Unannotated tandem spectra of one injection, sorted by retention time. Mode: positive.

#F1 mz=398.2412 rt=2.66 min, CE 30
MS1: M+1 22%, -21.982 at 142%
strong (>30%): 398.2417

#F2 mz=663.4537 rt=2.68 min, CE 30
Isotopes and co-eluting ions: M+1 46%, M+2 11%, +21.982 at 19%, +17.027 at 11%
strong (>30%): 495.2663 439.2036
medium (5-30%): 551.3289 383.1408

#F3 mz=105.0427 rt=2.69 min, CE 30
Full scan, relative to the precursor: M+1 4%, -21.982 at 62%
strong (>30%): 61.0848 88.5931 74.2912 100.7304 85.8814 61.4910 50.3439 75.8099 55.1605 51.7920 97.2553 53.6105

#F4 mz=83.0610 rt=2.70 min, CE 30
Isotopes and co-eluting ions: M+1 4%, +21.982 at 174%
strong (>30%): 83.0611
weak (<5%): 56.0503

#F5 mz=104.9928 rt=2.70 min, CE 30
strong (>30%): 54.9442 83.9789

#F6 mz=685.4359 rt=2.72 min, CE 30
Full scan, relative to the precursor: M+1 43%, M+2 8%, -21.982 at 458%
strong (>30%): 685.4361
weak (<5%): 670.4135

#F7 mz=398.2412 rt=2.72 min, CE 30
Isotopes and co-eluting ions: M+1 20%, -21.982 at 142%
strong (>30%): 398.2417

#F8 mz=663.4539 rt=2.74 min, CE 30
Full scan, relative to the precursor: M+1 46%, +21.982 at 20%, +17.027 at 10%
strong (>30%): 495.2663 439.2036
medium (5-30%): 551.3288 383.1408

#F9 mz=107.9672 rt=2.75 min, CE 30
strong (>30%): 81.0454
medium (5-30%): 93.0578 107.9671 80.0503 72.0024

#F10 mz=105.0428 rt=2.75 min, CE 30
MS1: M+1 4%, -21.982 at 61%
strong (>30%): 85.8747 62.0985 54.5617 50.3199 94.3735 55.6697 53.7249 93.5304

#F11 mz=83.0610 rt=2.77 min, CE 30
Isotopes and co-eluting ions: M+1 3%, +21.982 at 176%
strong (>30%): 83.0610
weak (<5%): 56.0502

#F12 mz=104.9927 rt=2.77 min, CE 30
strong (>30%): 100.0721 69.9821

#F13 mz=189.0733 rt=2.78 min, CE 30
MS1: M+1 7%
strong (>30%): 189.0735
weak (<5%): 119.0275 147.9309

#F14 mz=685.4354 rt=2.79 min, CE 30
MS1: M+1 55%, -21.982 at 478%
strong (>30%): 685.4358
weak (<5%): 670.4111

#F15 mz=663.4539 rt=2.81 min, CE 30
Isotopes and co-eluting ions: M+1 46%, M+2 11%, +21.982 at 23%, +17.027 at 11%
strong (>30%): 495.2661 439.2035
medium (5-30%): 551.3287 383.1407

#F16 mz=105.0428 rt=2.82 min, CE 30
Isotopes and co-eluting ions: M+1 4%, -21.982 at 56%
strong (>30%): 83.0573 52.1913 87.4545

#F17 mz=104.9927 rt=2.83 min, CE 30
strong (>30%): 61.0848 88.8801 86.9771

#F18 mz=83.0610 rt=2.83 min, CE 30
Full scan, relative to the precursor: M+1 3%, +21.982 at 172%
strong (>30%): 83.0610
weak (<5%): 56.0502

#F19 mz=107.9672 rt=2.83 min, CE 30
strong (>30%): 81.0453
medium (5-30%): 93.0578 80.0501 99.9038

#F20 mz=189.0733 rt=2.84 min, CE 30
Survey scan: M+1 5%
strong (>30%): 189.0735
weak (<5%): 189.1023 189.1134 189.1389

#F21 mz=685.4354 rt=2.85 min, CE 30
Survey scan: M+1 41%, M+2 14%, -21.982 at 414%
strong (>30%): 685.4358
weak (<5%): 670.4109

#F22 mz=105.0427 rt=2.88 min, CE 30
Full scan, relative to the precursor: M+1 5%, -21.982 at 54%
strong (>30%): 103.3291 93.8232 91.9885 95.5078 97.6759 52.6674 56.6974 58.3491 70.3067 51.1001 80.5900

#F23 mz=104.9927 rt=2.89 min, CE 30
strong (>30%): 101.8667 55.0523

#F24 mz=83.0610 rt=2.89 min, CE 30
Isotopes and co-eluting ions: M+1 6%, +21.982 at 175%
strong (>30%): 83.0610
weak (<5%): 56.0503

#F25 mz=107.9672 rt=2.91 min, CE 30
strong (>30%): 81.0453
medium (5-30%): 93.0577 107.9671 55.9760

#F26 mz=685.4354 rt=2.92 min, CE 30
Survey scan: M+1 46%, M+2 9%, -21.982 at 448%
strong (>30%): 685.4359
weak (<5%): 670.4120

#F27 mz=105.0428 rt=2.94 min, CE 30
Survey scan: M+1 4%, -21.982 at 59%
strong (>30%): 91.9320 61.0847 59.0691

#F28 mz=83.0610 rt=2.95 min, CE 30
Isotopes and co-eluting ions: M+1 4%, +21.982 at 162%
strong (>30%): 83.0610
weak (<5%): 56.0502

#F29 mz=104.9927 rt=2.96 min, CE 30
strong (>30%): 95.9424 95.9460

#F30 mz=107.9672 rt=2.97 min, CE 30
strong (>30%): 81.0453
medium (5-30%): 93.0579 67.0548 80.0502

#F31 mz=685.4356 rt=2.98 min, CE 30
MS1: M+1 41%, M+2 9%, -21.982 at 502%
strong (>30%): 685.4359

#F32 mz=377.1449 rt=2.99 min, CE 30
strong (>30%): 243.0877 377.1439 303.1897 294.1894
medium (5-30%): 359.2516 293.2052 302.1859 293.1861 57.0707 99.0445 359.1341 209.1285 210.1317
weak (<5%): 89.0602 69.0341

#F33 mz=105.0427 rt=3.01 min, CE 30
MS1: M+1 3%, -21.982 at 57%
strong (>30%): 61.0848 60.0815 99.0780

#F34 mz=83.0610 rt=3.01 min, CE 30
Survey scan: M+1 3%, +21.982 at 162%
strong (>30%): 83.0611
weak (<5%): 56.0503

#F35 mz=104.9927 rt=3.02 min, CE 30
strong (>30%): 55.9002 85.8808

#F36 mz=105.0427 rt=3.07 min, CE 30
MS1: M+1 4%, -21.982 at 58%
strong (>30%): 85.8802 92.0392

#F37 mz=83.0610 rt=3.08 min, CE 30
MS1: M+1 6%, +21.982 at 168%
strong (>30%): 83.0611
weak (<5%): 56.0502

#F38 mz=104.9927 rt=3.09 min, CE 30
strong (>30%): 51.6840 88.1917 85.8779 83.5731

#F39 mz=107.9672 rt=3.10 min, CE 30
strong (>30%): 81.0454 93.0579 80.0502

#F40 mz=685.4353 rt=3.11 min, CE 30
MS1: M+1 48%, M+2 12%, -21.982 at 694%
strong (>30%): 685.4360

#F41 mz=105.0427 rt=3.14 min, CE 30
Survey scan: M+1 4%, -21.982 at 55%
strong (>30%): 58.8858

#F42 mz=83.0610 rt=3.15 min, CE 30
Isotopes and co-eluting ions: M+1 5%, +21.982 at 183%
strong (>30%): 83.0610
weak (<5%): 56.0502

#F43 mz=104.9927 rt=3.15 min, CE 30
strong (>30%): 59.0693 50.9526 74.0092 60.0816 102.8719

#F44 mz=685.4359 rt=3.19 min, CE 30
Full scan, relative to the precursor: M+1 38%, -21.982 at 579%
strong (>30%): 685.4361
weak (<5%): 670.4128

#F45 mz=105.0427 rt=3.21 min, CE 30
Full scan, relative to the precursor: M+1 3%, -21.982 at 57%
strong (>30%): 96.0161 102.1221

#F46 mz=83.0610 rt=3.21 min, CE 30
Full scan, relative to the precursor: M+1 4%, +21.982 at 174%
strong (>30%): 83.0611
weak (<5%): 56.0502

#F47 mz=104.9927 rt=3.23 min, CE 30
strong (>30%): 69.9279 56.9612

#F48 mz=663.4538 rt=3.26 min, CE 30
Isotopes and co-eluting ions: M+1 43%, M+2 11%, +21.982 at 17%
strong (>30%): 495.2659 439.2032
medium (5-30%): 551.3284 383.1406

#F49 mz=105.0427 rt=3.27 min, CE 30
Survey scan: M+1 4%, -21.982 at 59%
strong (>30%): 105.0455 69.8798 56.9662

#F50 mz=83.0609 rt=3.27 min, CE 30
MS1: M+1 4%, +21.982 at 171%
strong (>30%): 83.0610
weak (<5%): 56.0502

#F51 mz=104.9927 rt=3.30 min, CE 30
strong (>30%): 61.0849 73.8792 57.9036

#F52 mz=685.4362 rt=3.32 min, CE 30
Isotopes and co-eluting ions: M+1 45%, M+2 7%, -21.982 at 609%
strong (>30%): 685.4360

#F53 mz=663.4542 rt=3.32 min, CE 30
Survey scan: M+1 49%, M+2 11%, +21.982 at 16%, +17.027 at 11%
strong (>30%): 495.2661 439.2035
medium (5-30%): 551.3286 383.1407

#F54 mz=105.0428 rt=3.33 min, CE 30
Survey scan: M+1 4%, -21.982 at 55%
strong (>30%): 79.8015 92.1387 81.9798 87.7340 61.8524 52.6768

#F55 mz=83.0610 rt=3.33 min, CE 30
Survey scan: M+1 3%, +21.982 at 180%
strong (>30%): 83.0610
weak (<5%): 56.0502

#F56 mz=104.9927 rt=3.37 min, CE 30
strong (>30%): 104.9927 59.0157

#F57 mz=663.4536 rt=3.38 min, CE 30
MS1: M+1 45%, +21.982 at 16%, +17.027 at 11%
strong (>30%): 495.2663 439.2036
medium (5-30%): 551.3289 383.1408

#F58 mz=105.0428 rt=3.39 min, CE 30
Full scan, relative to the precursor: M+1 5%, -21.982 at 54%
strong (>30%): 79.9074 61.0848

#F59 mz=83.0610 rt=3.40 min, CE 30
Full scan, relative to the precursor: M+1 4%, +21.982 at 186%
strong (>30%): 83.0611
weak (<5%): 56.0503

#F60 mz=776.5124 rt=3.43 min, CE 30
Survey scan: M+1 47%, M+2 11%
strong (>30%): 114.0666

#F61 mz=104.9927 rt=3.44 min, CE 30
strong (>30%): 93.0703

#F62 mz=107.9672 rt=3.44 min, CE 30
strong (>30%): 81.0453
medium (5-30%): 93.0578 67.0550 56.0603

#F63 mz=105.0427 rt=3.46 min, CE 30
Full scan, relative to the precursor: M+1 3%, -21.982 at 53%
strong (>30%): 60.0815 83.0739

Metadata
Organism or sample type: Mus musculus
Mass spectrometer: Thermo Q Exactive HF-X Orbitrap
Method: HILIC positive mode
Extract: acetonitrile/methanol/water 4/4/2
Genotype: wild type
Material: Liver
Treatment: fed (control)
Dataset: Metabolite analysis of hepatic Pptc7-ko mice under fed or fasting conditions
